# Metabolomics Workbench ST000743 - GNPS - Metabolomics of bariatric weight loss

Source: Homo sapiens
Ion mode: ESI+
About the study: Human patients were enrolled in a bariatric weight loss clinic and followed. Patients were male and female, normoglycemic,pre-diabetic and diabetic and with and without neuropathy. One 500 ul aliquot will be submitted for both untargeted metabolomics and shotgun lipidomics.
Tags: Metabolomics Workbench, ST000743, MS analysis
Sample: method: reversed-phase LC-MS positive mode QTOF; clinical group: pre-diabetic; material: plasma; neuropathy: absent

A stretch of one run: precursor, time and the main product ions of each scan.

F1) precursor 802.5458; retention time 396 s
184.073[20]
743.584[8]
744.581[100]
794.569[8]

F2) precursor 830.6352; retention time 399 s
184.073[30]
647.496[8]
771.490[9]
771.525[5]
772.590[100]

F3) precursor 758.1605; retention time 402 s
184.073[100]
185.076[6]

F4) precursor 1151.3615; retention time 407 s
184.072[5]
723.510[5]
758.591[5]
760.584[93]
761.588[18]
782.566[100]
783.582[16]
811.613[6]
1151.363[66]

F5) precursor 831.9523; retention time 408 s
184.073[42]
627.535[6]
648.565[18]
649.521[73]
772.564[24]
773.515[100]
786.612[4]
810.603[59]
811.605[66]
812.596[6]
812.626[6]

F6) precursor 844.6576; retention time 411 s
184.073[10]
786.604[100]
844.655[25]

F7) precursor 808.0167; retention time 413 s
146.981[6]
184.073[59]
185.077[6]
603.534[13]
625.519[58]
749.510[80]
786.602[77]
787.604[100]
788.607[38]

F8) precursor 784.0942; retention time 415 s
184.074[100]
185.077[5]

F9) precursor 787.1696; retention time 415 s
125.000[8]
184.073[100]
185.075[19]
785.095[5]

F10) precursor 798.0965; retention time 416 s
184.073[58]
185.076[5]
625.521[10]
626.525[7]
749.513[13]
750.515[10]
786.601[100]
787.605[88]
798.094[24]

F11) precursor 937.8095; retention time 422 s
184.081[6]
506.358[4]
601.516[54]
602.537[4]
603.523[13]
603.550[5]
628.488[3]
812.643[3]
813.652[3]
818.590[2]
836.596[10]
836.627[12]
837.628[10]
883.776[35]
883.814[12]
893.647[2]
919.750[2]
919.782[6]
919.821[4]
937.809[100]

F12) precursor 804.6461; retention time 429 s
184.074[15]
746.606[100]
804.651[44]
